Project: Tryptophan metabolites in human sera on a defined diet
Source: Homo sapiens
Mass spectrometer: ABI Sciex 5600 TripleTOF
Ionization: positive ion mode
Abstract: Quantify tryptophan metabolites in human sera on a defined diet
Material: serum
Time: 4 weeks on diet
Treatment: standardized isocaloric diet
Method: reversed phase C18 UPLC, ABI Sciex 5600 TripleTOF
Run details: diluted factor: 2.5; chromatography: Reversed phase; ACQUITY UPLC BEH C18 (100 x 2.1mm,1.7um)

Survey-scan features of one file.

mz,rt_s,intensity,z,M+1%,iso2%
401.389,906,1.1e2,-,-,-
241.134,906,9.7e1,-,-,-
383.412,906,9.0e1,-,-,-
359.301,906,7.6e1,-,-,-
460.358,909,7.6e2,2,43,-
361.210,909,3.3e2,-,-,-
457.880,909,2.6e2,2,92,-
327.258,909,2.1e2,-,-,-
469.033,909,1.8e2,-,-,-
282.283,909,1.2e2,-,-,-
283.261,911,6.1e2,-,-,-
461.373,911,4.3e2,-,-,-
295.262,911,3.8e2,-,-,-
375.297,911,3.4e2,-,-,-
449.868,911,3.2e2,-,-,-
456.010,911,3.0e2,-,-,-
361.317,911,2.7e2,-,-,-
419.803,911,2.6e2,2,61,-
317.246,911,2.4e2,-,-,-
311.218,911,2.2e2,-,-,-
418.301,911,1.5e2,-,-,-
297.201,911,1.0e2,-,-,-
278.279,913,6.7e2,-,-,-
109.110,913,6.1e2,-,-,-
171.119,913,4.5e2,-,-,-
343.290,913,2.9e2,-,-,-
358.351,913,9.3e1,-,-,-
99.977,913,7.6e1,-,-,-
306.275,915,7.0e2,-,-,-
442.339,915,5.4e2,-,-,-
294.320,915,4.6e2,-,-,-
237.247,915,4.3e2,-,-,-
433.345,915,3.6e2,-,-,-
483.428,915,3.6e2,-,-,-
455.384,915,2.4e2,-,-,-
439.391,915,2.3e2,-,-,-
431.289,915,1.6e2,-,-,-
261.249,915,1.3e2,-,-,-
299.292,915,1.1e2,-,-,-
321.278,918,5.2e2,-,-,-
249.213,918,3.2e2,-,-,-
229.169,918,3.1e2,-,-,-
250.209,918,2.7e2,-,-,-
394.312,918,1.3e2,-,-,-
404.330,918,1.3e2,-,-,-
454.355,918,1.2e2,-,-,-
295.186,918,8.5e1,-,-,-
275.304,920,7.1e2,-,-,-
461.382,920,5.1e2,-,-,-
347.301,920,4.1e2,-,-,-
402.821,920,3.0e2,-,-,-
322.282,920,2.5e2,-,-,-
174.650,920,2.1e2,-,-,-
313.179,920,2.0e2,-,-,-
383.360,920,1.9e2,-,-,-
385.346,920,1.8e2,-,-,-
235.192,920,1.7e2,-,-,-
239.182,920,1.5e2,-,-,-
363.293,920,1.5e2,-,-,-
351.341,920,1.5e2,-,-,-
67.033,922,7.2e2,-,-,-
389.310,922,4.3e2,-,-,-
438.345,922,3.8e2,2,40,-
459.362,922,3.3e2,-,-,-
117.080,922,3.3e2,-,-,-
370.357,922,1.9e2,-,-,-
267.225,922,7.0e1,-,-,-
84.051,922,4.9e1,-,-,-
451.359,925,4.7e2,-,-,-
427.352,925,3.0e2,-,-,-
221.177,925,2.8e2,-,-,-
421.379,925,1.8e2,-,-,-
469.388,925,1.7e2,-,-,-
491.369,925,1.1e2,-,-,-
223.193,927,4.5e2,-,-,-
111.126,927,2.4e2,-,-,-
161.148,927,6.4e1,-,-,-
483.377,929,2.2e2,-,-,-
379.327,929,1.8e2,-,-,-
375.333,929,1.2e2,-,-,-
205.180,929,1.1e2,-,-,-
277.247,932,4.3e2,-,-,-
402.312,932,1.9e2,-,-,-
358.347,932,1.2e2,-,-,-
322.278,932,1.1e2,-,-,-
345.214,932,7.1e1,-,-,-
435.327,934,4.7e2,1,29,-
431.404,934,4.2e2,-,-,-
415.320,934,4.2e2,-,-,-
467.428,934,4.1e2,-,-,-
449.344,934,3.7e2,-,-,-
424.416,934,2.8e2,-,-,-
354.228,934,2.3e2,-,-,-
431.333,934,2.3e2,-,-,-
283.206,934,2.3e2,-,-,-
361.316,934,2.2e2,-,-,-
395.326,934,2.0e2,-,-,-
394.346,934,1.3e2,-,-,-
220.204,934,1.1e2,-,-,-
423.396,934,9.9e1,-,-,-
326.415,934,9.0e1,-,-,-
211.191,934,8.6e1,-,-,-
235.196,934,8.1e1,-,-,-
191.199,936,2.7e2,-,-,-
363.353,936,1.9e2,-,-,-
223.230,936,1.9e2,-,-,-
336.214,936,1.7e2,-,-,-
337.208,936,1.3e2,-,-,-
293.243,936,9.0e1,-,-,-
468.448,938,6.7e2,-,-,-
463.397,938,5.7e2,1,42,-
209.212,938,4.6e2,-,-,-
241.243,938,4.1e2,-,-,-
327.265,938,3.6e2,1,30,-
495.452,938,3.6e2,-,-,-
407.387,938,3.2e2,-,-,-
321.248,938,3.1e2,-,-,-
139.125,938,3.0e2,-,-,-
228.224,938,3.0e2,-,-,-
261.174,938,2.4e2,-,-,-
395.261,938,2.3e2,-,-,-
433.385,938,1.6e2,-,-,-
373.320,938,1.6e2,-,-,-
395.375,938,1.6e2,-,-,-
367.378,938,1.4e2,-,-,-
393.259,938,1.1e2,-,-,-
275.195,938,1.1e2,-,-,-
383.416,938,1.0e2,-,-,-
251.155,938,8.3e1,-,-,-
331.302,941,7.6e2,-,-,-
157.138,941,5.7e2,1,13,-
305.280,941,5.6e2,-,-,-
195.195,941,5.0e2,-,-,-
143.120,941,4.4e2,-,-,-
181.177,941,4.4e2,-,-,-
487.361,941,3.9e2,-,-,-
199.226,941,2.7e2,-,-,-
113.142,941,2.7e2,-,-,-
127.160,941,2.5e2,-,-,-
129.102,941,2.5e2,-,-,-
324.328,941,2.4e2,-,-,-
125.107,941,2.1e2,-,-,-
155.195,941,1.8e2,-,-,-
115.085,941,1.5e2,-,-,-
169.212,941,1.4e2,-,-,-
85.108,941,1.4e2,-,-,-
99.125,941,1.4e2,-,-,-
205.216,941,1.3e2,-,-,-
475.367,941,1.2e2,-,-,-
81.076,941,8.5e1,-,-,-
495.189,943,7.3e2,-,-,-
389.313,943,6.1e2,1,19,-
441.351,943,5.6e2,-,-,-
481.412,943,5.3e2,-,-,-
167.160,943,4.8e2,-,-,-
153.142,943,3.6e2,-,-,-
163.164,943,3.5e2,-,-,-
483.429,943,3.3e2,-,-,-
177.182,943,3.3e2,-,-,-
149.147,943,3.2e2,-,-,-
141.177,943,2.5e2,-,-,-
457.381,943,2.4e2,-,-,-
135.129,943,2.4e2,-,-,-
282.403,943,2.4e2,-,-,-
381.314,943,2.2e2,-,-,-
151.163,943,2.2e2,-,-,-
435.362,943,2.1e2,-,-,-
417.386,943,1.9e2,-,-,-
448.439,943,1.8e2,-,-,-
95.093,943,1.5e2,-,-,-
123.127,943,1.5e2,-,-,-
367.259,943,1.5e2,-,-,-
109.110,943,1.5e2,-,-,-
395.369,943,1.3e2,-,-,-
121.112,943,1.2e2,-,-,-
97.073,943,8.9e1,-,-,-
431.323,943,8.8e1,-,-,-
223.193,945,7.2e2,-,-,-
364.855,945,1.6e2,-,-,-
105.078,945,5.9e1,-,-,-
433.421,948,5.8e2,1,28,-
393.134,948,5.5e2,-,-,-
493.173,948,4.1e2,-,-,-
311.290,948,1.9e2,-,-,-
389.386,948,1.3e2,-,-,-
404.370,948,1.1e2,-,-,-
363.296,948,1.0e2,-,-,-
460.370,948,8.7e1,-,-,-
308.330,950,7.3e2,-,-,-
451.431,950,4.3e2,-,-,-
307.297,950,2.8e2,-,-,-
342.316,950,1.9e2,-,-,-
343.232,950,1.8e2,-,-,-
401.388,950,1.1e2,-,-,-
319.299,950,1.0e2,-,-,-
285.311,952,6.9e2,-,-,-
467.358,952,6.2e2,-,-,-
341.307,952,5.3e2,-,-,-
427.359,952,5.1e2,-,-,-
487.407,952,4.9e2,-,-,-
297.276,952,4.7e2,-,-,-
423.305,952,4.2e2,-,-,-
433.343,952,2.8e2,1,31,-
337.274,952,2.7e2,-,-,-
382.271,952,2.3e2,-,-,-
475.358,952,2.1e2,-,-,-
496.399,952,1.8e2,-,-,-
383.366,952,1.8e2,2,70,-
351.291,952,1.5e2,-,-,-
385.383,952,1.4e2,-,-,-
425.413,952,1.4e2,-,-,-
432.328,952,1.3e2,-,-,-
417.297,952,1.0e2,-,-,-
489.383,955,2.8e2,2,66,-
442.357,955,1.7e2,-,-,-
488.367,955,1.6e2,-,-,-
149.107,955,6.1e1,-,-,-
437.412,957,1.6e2,-,-,-
235.193,957,1.1e2,-,-,-
464.888,959,1.0e2,-,-,-
102.100,959,6.7e1,-,-,-
303.283,961,7.4e2,-,-,-
246.257,961,6.2e2,-,-,-
335.165,961,5.6e2,-,-,-
198.206,961,4.9e2,-,-,-
279.412,961,4.2e2,-,-,-
224.224,961,4.0e2,-,-,-
210.208,961,3.5e2,-,-,-
301.176,961,3.4e2,-,-,-
142.136,961,3.1e2,-,-,-
179.197,961,3.1e2,-,-,-
170.170,961,3.0e2,-,-,-
156.153,961,3.0e2,-,-,-
184.189,961,3.0e2,-,-,-
149.146,961,2.9e2,-,-,-
345.321,961,2.8e2,-,-,-
480.392,961,2.8e2,-,-,-
137.144,961,2.7e2,-,-,-
196.191,961,2.7e2,-,-,-
379.325,961,2.6e2,-,-,-
399.357,961,2.5e2,-,-,-
327.250,961,2.4e2,-,-,-
165.181,961,2.4e2,-,-,-
128.120,961,2.3e2,-,-,-
286.314,961,2.3e2,-,-,-
321.280,961,2.3e2,-,-,-
262.281,961,2.3e2,-,-,-
175.165,961,2.2e2,-,-,-
255.222,961,2.2e2,-,-,-
355.155,961,2.1e2,-,-,-
329.284,961,2.1e2,-,-,-
401.313,961,2.0e2,-,-,-
189.183,961,2.0e2,-,-,-
403.824,961,1.9e2,-,-,-
397.269,961,1.9e2,-,-,-
253.244,961,1.8e2,-,-,-
404.324,961,1.8e2,-,-,-
203.200,961,1.7e2,-,-,-
267.299,961,1.7e2,-,-,-
445.420,961,1.6e2,-,-,-
147.130,961,1.5e2,-,-,-
207.196,961,1.3e2,-,-,-
238.244,961,1.3e2,-,-,-
217.218,961,1.2e2,-,-,-
424.827,961,1.2e2,-,-,-
187.078,961,1.2e2,-,-,-
253.170,961,1.1e2,-,-,-
253.205,961,9.4e1,-,-,-
330.289,961,9.2e1,-,-,-
323.187,961,9.1e1,-,-,-
179.162,961,8.5e1,-,-,-
193.179,961,7.1e1,-,-,-
371.210,964,9.6e1,-,-,-
161.147,964,7.3e1,-,-,-
221.141,964,6.3e1,-,-,-
123.092,964,6.3e1,-,-,-
465.413,966,7.0e2,-,-,-
447.401,966,5.4e2,1,24,-
423.822,966,2.5e2,-,-,-
355.327,966,2.0e2,-,-,-
486.384,966,1.5e2,-,-,-
456.375,966,1.3e2,-,-,-
437.382,966,1.3e2,-,-,-
295.259,966,1.1e2,-,-,-
270.309,966,1.1e2,-,-,-
463.430,966,1.1e2,-,-,-
182.171,966,9.5e1,-,-,-
293.171,966,7.4e1,-,-,-
467.875,966,6.3e1,-,-,-
449.416,968,6.3e2,1,31,-
429.424,968,5.7e2,-,-,-
370.356,968,4.8e2,-,-,-
361.211,968,2.4e2,-,-,-
477.375,968,2.0e2,-,-,-
367.343,968,1.9e2,-,-,-
130.062,968,1.5e2,-,-,-
251.227,968,1.5e2,-,-,-
403.323,968,1.4e2,-,-,-
397.800,968,1.1e2,-,-,-
273.196,968,1.1e2,-,-,-
493.378,968,7.2e1,-,-,-
481.410,971,5.8e2,-,-,-
364.353,971,3.5e2,-,-,-
293.318,971,3.1e2,-,-,-
490.418,971,3.0e2,-,-,-
384.372,971,2.3e2,-,-,-
467.364,971,2.3e2,-,-,-
299.292,971,1.9e2,-,-,-
385.393,971,1.9e2,-,-,-
343.234,971,1.8e2,-,-,-
419.800,971,1.8e2,-,-,-
476.369,971,1.5e2,-,-,-
336.168,971,1.4e2,-,-,-
418.298,971,1.2e2,-,-,-
430.318,971,1.1e2,-,-,-
422.810,971,1.0e2,-,-,-
53.847,971,8.6e1,-,-,-
398.389,971,8.1e1,-,-,-
280.192,971,8.0e1,-,-,-
240.222,971,7.0e1,-,-,-
257.276,971,6.8e1,-,-,-
354.295,973,6.5e2,-,-,-
379.331,973,3.4e2,-,-,-
344.330,973,2.7e2,-,-,-
471.401,973,2.0e2,-,-,-
351.336,973,1.9e2,-,-,-
412.820,973,1.2e2,-,-,-
339.208,973,1.1e2,-,-,-
188.073,973,1.1e2,-,-,-
473.384,973,1.1e2,-,-,-
311.183,973,1.0e2,-,-,-
396.373,973,9.8e1,-,-,-
99.977,973,9.4e1,-,-,-
97.109,973,6.2e1,-,-,-
157.099,973,5.9e1,-,-,-
84.051,973,5.7e1,-,-,-
403.405,975,3.6e2,1,36,-
374.349,975,2.8e2,-,-,-
226.205,975,1.7e2,-,-,-
386.396,975,1.4e2,-,-,-
472.409,975,1.3e2,-,-,-
371.306,975,1.3e2,-,-,-
368.382,975,1.0e2,-,-,-
193.142,975,9.6e1,-,-,-
341.311,975,8.8e1,-,-,-
262.178,975,7.7e1,-,-,-
385.227,975,7.6e1,-,-,-
431.331,978,4.0e2,-,-,-
159.625,978,1.5e2,-,-,-
220.136,978,1.3e2,-,-,-
136.074,978,1.3e2,-,-,-
90.514,978,8.8e1,-,-,-
492.403,978,8.4e1,-,-,-
165.145,978,7.3e1,-,-,-
153.105,978,5.7e1,-,-,-
158.169,978,5.2e1,-,-,-
449.378,980,3.4e2,-,-,-
445.385,980,3.0e2,-,-,-
430.429,980,2.7e2,-,-,-
475.400,980,2.0e2,-,-,-
433.344,980,1.8e2,-,-,-
466.416,980,1.8e2,-,-,-
385.351,980,1.7e2,-,-,-
435.400,980,1.7e2,-,-,-
485.439,980,1.3e2,-,-,-
389.387,980,1.3e2,-,-,-
417.346,980,1.1e2,-,-,-
434.351,980,1.0e2,-,-,-
419.401,980,1.0e2,-,-,-
213.208,980,9.6e1,-,-,-
381.397,980,9.3e1,-,-,-
339.307,980,8.4e1,-,-,-
457.407,980,7.3e1,-,-,-
331.297,980,7.1e1,-,-,-
247.269,982,2.8e2,-,-,-
424.323,982,2.3e2,-,-,-
319.233,982,9.7e1,-,-,-
215.148,982,9.2e1,-,-,-
234.117,982,8.3e1,-,-,-
397.386,982,7.3e1,-,-,-
375.334,987,6.2e2,-,-,-
409.316,987,3.4e2,-,-,-
337.312,987,2.6e2,-,-,-
100.965,987,1.1e2,-,-,-
143.972,987,1.0e2,-,-,-
171.155,987,9.9e1,-,-,-
163.127,987,9.5e1,-,-,-
94.072,987,8.7e1,-,-,-
84.966,987,8.7e1,-,-,-
251.154,987,8.5e1,-,-,-
380.321,989,7.7e2,-,-,-
429.376,989,2.6e2,-,-,-
417.422,989,2.3e2,-,-,-
416.331,989,2.2e2,-,-,-
439.394,989,2.1e2,-,-,-
367.380,989,2.0e2,-,-,-
351.294,989,9.5e1,-,-,-
383.410,989,8.1e1,-,-,-
387.300,991,3.5e2,2,50,-
435.325,991,3.2e2,-,-,-
